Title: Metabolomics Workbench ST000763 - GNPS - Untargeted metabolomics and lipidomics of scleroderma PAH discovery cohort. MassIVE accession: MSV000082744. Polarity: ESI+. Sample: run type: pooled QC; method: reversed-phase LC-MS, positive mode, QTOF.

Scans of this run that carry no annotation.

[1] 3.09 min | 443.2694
309.211 426
323.226 999
383.244 204
383.289 33
443.266 363

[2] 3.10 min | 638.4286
59.063 185
100.114 9
184.073 10
307.104 10
337.015 11
354.193 13
363.166 7
377.098 7
419.233 14
419.262 7
475.325 10
509.181 22
526.188 37
553.251 8
565.245 11
578.367 17
581.246 6
582.245 67
582.269 30
593.352 55
593.372 36
603.380 12
603.455 9
620.301 13
621.307 98
621.351 18
638.428 999

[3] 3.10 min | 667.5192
309.211 212
323.226 160
383.246 42
607.494 124
649.498 6
667.517 999

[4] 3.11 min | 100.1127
53.043 44
55.058 999
83.088 828
100.115 917

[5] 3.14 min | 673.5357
329.244 999
367.282 169
389.264 68
613.501 73
673.533 667

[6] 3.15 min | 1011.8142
309.211 50
653.499 30
667.518 883
727.541 117
1011.810 999

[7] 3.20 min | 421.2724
113.000 231
143.154 44
169.026 887
257.000 90
309.213 39
314.004 29
321.144 48
326.043 118
338.195 64
338.209 34
339.204 203
380.225 36
421.270 999

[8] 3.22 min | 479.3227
59.063 253
88.078 74
88.114 355
89.116 98
323.225 46
378.170 39
419.228 31
479.325 999

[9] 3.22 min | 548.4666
119.085 304
133.065 68
251.202 54
263.128 99
279.233 82
397.203 129
411.180 58
531.274 999
531.438 143
548.466 170

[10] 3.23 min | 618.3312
88.077 25
88.113 127
119.086 18
133.065 7
235.149 8
263.128 11
307.112 9
397.195 9
397.209 13
411.187 11
454.183 7
531.266 36
531.289 28
538.187 6
558.279 8
558.320 9
559.169 14
583.355 14
601.335 24
618.334 999

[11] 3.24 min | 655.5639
582.280 100
638.340 999
655.565 59

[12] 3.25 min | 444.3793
59.063 509
100.113 16
310.211 19
315.187 16
323.227 42
324.229 59
381.384 31
399.248 46
409.364 20
427.307 17
444.381 999

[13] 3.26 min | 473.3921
59.062 329
88.078 595
88.113 965
353.225 75
413.272 999
414.269 121
415.249 35
473.393 924

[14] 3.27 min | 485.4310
83.087 51
100.113 545
324.229 19
444.260 42
468.410 17
485.430 999

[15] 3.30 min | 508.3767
88.076 145
88.114 490
388.243 82
448.253 22
508.379 999

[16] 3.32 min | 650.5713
88.114 24
100.113 219
184.071 53
184.089 10
279.234 36
352.184 20
367.290 28
370.180 14
370.199 89
490.335 24
497.235 24
533.459 42
534.323 42
534.342 25
551.372 9
563.410 101
587.445 26
590.298 26
590.334 18
590.356 65
590.419 141
591.295 18
597.479 36
615.488 9
618.452 36
650.562 999

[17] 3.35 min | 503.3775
59.061 33
88.111 56
100.111 161
101.116 35
119.080 57
120.088 28
186.137 59
309.204 76
323.227 757
383.248 446
443.257 145
443.280 237
485.357 153
486.290 57
503.373 999

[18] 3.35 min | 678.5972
100.111 106
184.073 999
579.503 73
616.369 31
618.176 31
618.410 37
618.437 99
642.478 94
678.599 737

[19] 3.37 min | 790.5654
59.063 9
177.091 13
184.073 112
730.274 7
772.549 151
790.559 999

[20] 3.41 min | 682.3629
78.049 12
119.084 54
133.061 36
161.095 6
411.178 27
531.263 103
581.265 75
622.199 33
622.355 100
637.326 155
637.351 79
665.354 150
682.366 999

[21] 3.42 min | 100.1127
53.042 44
55.058 999
83.088 760
100.115 736

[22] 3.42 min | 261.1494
98.974 999
99.013 47
99.978 517
140.001 434
141.009 250
158.997 222
159.035 101
159.998 119
160.035 89
191.092 32
200.017 199
201.021 50
201.030 100
201.067 228
220.093 35

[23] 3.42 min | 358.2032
149.023 38
152.060 69
229.047 43
256.963 156
313.142 94
341.093 999
358.200 193

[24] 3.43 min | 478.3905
88.076 194
88.113 999
478.384 940

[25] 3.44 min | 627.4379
59.064 117
97.079 28
220.171 21
523.284 32
567.378 84
583.294 17
595.427 52
595.453 35
609.346 52
627.443 999

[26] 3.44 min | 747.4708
177.087 163
178.092 56
276.099 70
412.223 43
438.196 44
438.213 59
456.200 30
506.151 48
506.194 467
562.256 356
591.379 69
618.319 999
674.332 55
674.369 334
674.407 55
730.438 387

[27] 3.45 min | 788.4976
59.064 38
184.075 52
185.074 16
398.308 16
616.187 15
728.408 22
788.502 999

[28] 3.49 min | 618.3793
88.077 14
88.114 190
119.086 24
133.060 9
243.105 7
397.197 35
531.278 143
558.340 6
559.178 22
573.329 11
577.187 7
601.473 9
618.375 999

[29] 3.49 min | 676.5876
100.112 161
557.154 20
559.473 21
577.487 29
616.175 477
616.428 84
676.586 999

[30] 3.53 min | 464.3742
74.098 342
88.113 39
147.066 75
165.090 531
207.031 56
223.062 141
324.989 59
341.016 552
404.360 32
429.087 999
429.371 370
447.102 284
447.279 84
464.372 509

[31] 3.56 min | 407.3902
59.065 49
71.089 107
100.114 63
119.092 35
135.124 110
175.110 84
199.011 201
222.130 94
263.161 103
347.210 236
389.362 999
390.262 187

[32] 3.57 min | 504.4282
88.114 36
164.083 50
165.089 49
337.222 47
391.283 71
428.367 999
444.290 42
446.375 491
504.429 433

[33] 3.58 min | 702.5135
100.115 10
133.066 18
177.092 209
184.078 34
503.289 36
614.164 20
617.394 35
624.240 20
639.429 45
642.448 10
685.538 35
702.516 999

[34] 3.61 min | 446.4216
109.101 121
133.062 31
164.083 38
165.089 271
205.126 49
363.177 39
365.339 82
383.348 217
401.348 236
411.308 69
428.365 999
429.369 174

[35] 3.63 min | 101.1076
54.048 11
55.057 78
55.066 25
56.062 198
56.078 37
59.064 368
60.048 20
83.085 19
84.091 325
101.110 999

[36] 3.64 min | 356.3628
59.063 999
81.071 113
84.083 154
88.114 413
100.110 231
123.120 47
158.123 211
227.115 63
227.130 190
253.141 200
273.095 208
296.201 289
297.151 217
298.318 145
338.334 231
339.198 927
339.231 232
339.276 309
339.326 309
339.346 154

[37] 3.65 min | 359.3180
100.114 36
153.064 45
230.033 73
234.921 55
248.051 57
299.326 83
314.150 96
341.298 133
342.095 999
342.173 44

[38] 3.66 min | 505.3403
59.063 173
88.118 16
134.070 30
338.220 40
338.237 40
385.245 9
447.386 65
505.342 999

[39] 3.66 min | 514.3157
59.062 26
100.113 244
119.088 80
281.142 57
415.204 23
415.224 127
479.415 99
514.319 999

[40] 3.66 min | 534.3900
83.089 38
88.077 67
88.113 222
144.114 20
341.020 21
369.009 11
397.037 93
397.058 11
411.097 80
427.092 58
439.126 129
499.213 75
516.336 38
534.387 999
